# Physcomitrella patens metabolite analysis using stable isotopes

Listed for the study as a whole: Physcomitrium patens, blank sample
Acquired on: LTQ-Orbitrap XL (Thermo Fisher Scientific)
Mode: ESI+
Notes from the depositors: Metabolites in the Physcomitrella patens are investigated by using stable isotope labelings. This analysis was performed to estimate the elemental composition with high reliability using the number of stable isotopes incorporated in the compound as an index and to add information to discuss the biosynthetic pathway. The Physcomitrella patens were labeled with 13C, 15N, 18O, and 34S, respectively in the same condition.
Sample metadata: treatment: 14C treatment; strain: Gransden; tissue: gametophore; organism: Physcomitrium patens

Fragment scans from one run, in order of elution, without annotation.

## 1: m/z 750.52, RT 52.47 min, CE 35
Peak m/z | RA
--- | ---
732.59 | 5
731.29 | 11
713.62 | 2
686.99 | 3
666.38 | 10
665.30 | 20
664.42 | 7
663.32 | 100
607.07 | 26
605.22 | 3
587.50 | 8
567.47 | 2
551.57 | 4
468.75 | 3

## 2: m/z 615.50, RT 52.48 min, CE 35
Peak m/z | RA
--- | ---
598.55 | 100
597.62 | 63
580.52 | 6
542.50 | 18
541.37 | 11
532.41 | 6
524.51 | 18
523.64 | 18
518.40 | 7
517.44 | 6
506.55 | 11
505.41 | 6
504.39 | 7
503.35 | 9

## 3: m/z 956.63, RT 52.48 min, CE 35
Peak m/z | RA
--- | ---
926.27 | 4
814.81 | 4
759.09 | 8
728.07 | 4
725.72 | 4
675.46 | 6
659.23 | 5
641.30 | 4
621.46 | 4
615.65 | 100
614.99 | 14
597.77 | 11
541.27 | 6
335.49 | 5

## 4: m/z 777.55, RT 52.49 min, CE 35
Peak m/z | RA
--- | ---
759.87 | 8
759.24 | 70
741.57 | 31
740.89 | 14
723.48 | 8
705.31 | 9
699.49 | 12
648.36 | 8
647.51 | 7
615.43 | 100
469.42 | 7
447.52 | 9
372.13 | 10
281.03 | 11

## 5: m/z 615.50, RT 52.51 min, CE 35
Peak m/z | RA
--- | ---
598.52 | 30
597.48 | 100
559.49 | 6
542.58 | 5
541.45 | 12
531.49 | 8
524.48 | 7
523.46 | 22
517.49 | 8
505.50 | 9
503.34 | 6
339.32 | 5
337.38 | 8
335.35 | 7

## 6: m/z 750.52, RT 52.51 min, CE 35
Peak m/z | RA
--- | ---
733.10 | 4
732.19 | 9
714.78 | 3
686.99 | 2
679.26 | 4
669.79 | 3
666.57 | 6
665.73 | 10
664.95 | 13
663.34 | 100
607.30 | 21
587.61 | 4
586.40 | 2

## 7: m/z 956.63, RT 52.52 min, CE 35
Peak m/z | RA
--- | ---
938.72 | 7
759.09 | 9
742.47 | 4
704.05 | 4
676.51 | 4
659.28 | 6
615.53 | 100
597.47 | 28
589.25 | 5
531.41 | 4
523.64 | 3
491.87 | 5
365.86 | 4
335.30 | 4

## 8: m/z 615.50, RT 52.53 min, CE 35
Peak m/z | RA
--- | ---
598.54 | 100
597.64 | 56
580.53 | 7
560.50 | 5
542.55 | 17
541.42 | 10
532.53 | 9
531.44 | 6
524.62 | 22
523.65 | 16
518.34 | 5
517.36 | 6
506.45 | 9
504.46 | 8

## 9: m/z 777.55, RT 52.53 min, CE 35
Peak m/z | RA
--- | ---
759.43 | 71
758.71 | 11
741.36 | 90
723.37 | 19
705.32 | 9
681.67 | 11
648.49 | 8
639.62 | 9
615.49 | 100
559.45 | 7
503.50 | 14
463.43 | 9
370.73 | 7
281.11 | 13

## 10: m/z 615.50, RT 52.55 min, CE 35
Peak m/z | RA
--- | ---
598.52 | 32
597.46 | 100
542.53 | 5
541.44 | 14
531.40 | 7
524.48 | 9
523.41 | 19
505.47 | 8
503.44 | 6
489.49 | 6
477.25 | 5
339.37 | 5
337.27 | 7
335.38 | 5

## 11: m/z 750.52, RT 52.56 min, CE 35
Peak m/z | RA
--- | ---
731.47 | 2
701.47 | 2
691.35 | 2
686.67 | 3
674.24 | 2
666.48 | 5
665.41 | 20
664.28 | 4
663.37 | 100
662.74 | 12
607.11 | 23

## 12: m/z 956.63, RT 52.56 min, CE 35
Peak m/z | RA
--- | ---
938.65 | 5
937.91 | 6
841.19 | 2
796.84 | 2
729.34 | 3
669.49 | 2
658.27 | 2
656.50 | 5
615.58 | 100
597.37 | 14
583.41 | 2
499.26 | 3
375.32 | 3
339.44 | 3

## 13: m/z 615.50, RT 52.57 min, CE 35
Peak m/z | RA
--- | ---
598.62 | 100
597.49 | 40
542.49 | 12
541.71 | 8
532.34 | 5
524.44 | 20
523.45 | 12
518.36 | 5
517.40 | 5
506.52 | 6
505.60 | 6
504.41 | 5
492.47 | 4
490.48 | 4

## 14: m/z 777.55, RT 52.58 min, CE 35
Peak m/z | RA
--- | ---
759.33 | 67
746.56 | 9
741.45 | 46
723.40 | 13
711.68 | 9
705.67 | 19
700.50 | 9
648.14 | 10
615.57 | 100
503.90 | 11
282.09 | 8
281.25 | 8
266.99 | 9
265.13 | 9

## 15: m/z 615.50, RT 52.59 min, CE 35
Peak m/z | RA
--- | ---
598.56 | 30
597.43 | 100
559.35 | 8
542.44 | 6
541.44 | 13
531.43 | 6
524.40 | 7
523.47 | 22
517.44 | 8
505.44 | 10
503.38 | 8
491.46 | 6
337.25 | 6
335.31 | 7

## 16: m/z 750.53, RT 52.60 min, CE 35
Peak m/z | RA
--- | ---
731.88 | 2
730.99 | 2
719.37 | 4
687.46 | 5
665.31 | 16
664.62 | 4
663.32 | 100
607.22 | 16
587.94 | 2

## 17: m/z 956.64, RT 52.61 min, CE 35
Peak m/z | RA
--- | ---
938.21 | 7
895.93 | 2
776.85 | 4
775.30 | 3
772.77 | 3
760.97 | 3
759.33 | 5
699.56 | 3
659.56 | 2
657.44 | 3
624.55 | 3
615.40 | 100
597.49 | 9
494.78 | 3

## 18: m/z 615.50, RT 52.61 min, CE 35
Peak m/z | RA
--- | ---
598.60 | 100
597.67 | 40
560.55 | 5
542.49 | 15
541.64 | 6
532.47 | 6
524.41 | 24
523.48 | 10
518.49 | 6
506.60 | 10
504.41 | 6
492.50 | 5
490.44 | 7
337.55 | 5

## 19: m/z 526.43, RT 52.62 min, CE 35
Peak m/z | RA
--- | ---
509.02 | 75
327.18 | 100

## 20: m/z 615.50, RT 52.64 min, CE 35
Peak m/z | RA
--- | ---
598.50 | 31
597.46 | 100
559.57 | 6
542.46 | 4
541.41 | 15
531.42 | 9
524.43 | 7
523.44 | 20
517.50 | 8
505.40 | 8
503.49 | 5
489.38 | 5
337.18 | 10
335.39 | 6

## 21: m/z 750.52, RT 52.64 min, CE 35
Peak m/z | RA
--- | ---
732.73 | 7
732.00 | 3
731.40 | 2
686.97 | 2
666.24 | 3
665.25 | 11
663.34 | 100
607.23 | 22
588.46 | 3
551.39 | 5

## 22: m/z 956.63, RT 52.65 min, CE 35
Peak m/z | RA
--- | ---
938.33 | 4
928.09 | 2
895.95 | 5
759.23 | 6
723.91 | 3
671.74 | 3
615.52 | 100
597.49 | 15
592.29 | 3
531.07 | 3
507.71 | 2
443.66 | 2
392.92 | 2
337.38 | 3

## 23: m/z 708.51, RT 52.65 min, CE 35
Peak m/z | RA
--- | ---
663.30 | 100
607.27 | 10

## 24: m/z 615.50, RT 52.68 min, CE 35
Peak m/z | RA
--- | ---
598.52 | 42
597.42 | 100
596.64 | 9
559.55 | 6
545.36 | 6
541.46 | 18
531.47 | 9
524.49 | 7
523.37 | 28
517.46 | 6
505.54 | 12
503.46 | 6
337.44 | 7
335.34 | 8

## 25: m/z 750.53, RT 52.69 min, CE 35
Peak m/z | RA
--- | ---
732.51 | 3
731.23 | 5
701.19 | 3
683.57 | 3
666.01 | 3
665.26 | 11
664.38 | 6
663.34 | 100
607.26 | 28
587.61 | 3
551.37 | 4

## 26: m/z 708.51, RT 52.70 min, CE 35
Peak m/z | RA
--- | ---
663.26 | 100
607.24 | 12

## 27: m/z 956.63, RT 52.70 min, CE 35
Peak m/z | RA
--- | ---
937.68 | 2
923.16 | 4
920.52 | 4
856.68 | 3
759.48 | 4
699.65 | 2
660.43 | 2
645.22 | 3
639.39 | 3
615.42 | 100
597.55 | 18
531.21 | 3
499.50 | 3
337.20 | 7

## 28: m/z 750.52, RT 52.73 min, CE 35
Peak m/z | RA
--- | ---
732.72 | 5
731.61 | 3
704.62 | 2
665.38 | 13
663.31 | 100
662.63 | 9
607.32 | 26
587.46 | 4
551.36 | 2

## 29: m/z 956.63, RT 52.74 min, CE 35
Peak m/z | RA
--- | ---
938.72 | 3
895.17 | 3
826.70 | 2
683.11 | 2
678.20 | 4
677.26 | 3
672.40 | 3
615.59 | 100
597.30 | 17
519.33 | 2
503.31 | 4
413.27 | 3
335.50 | 4
293.43 | 4

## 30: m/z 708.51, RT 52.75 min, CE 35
Peak m/z | RA
--- | ---
663.26 | 100
607.36 | 10
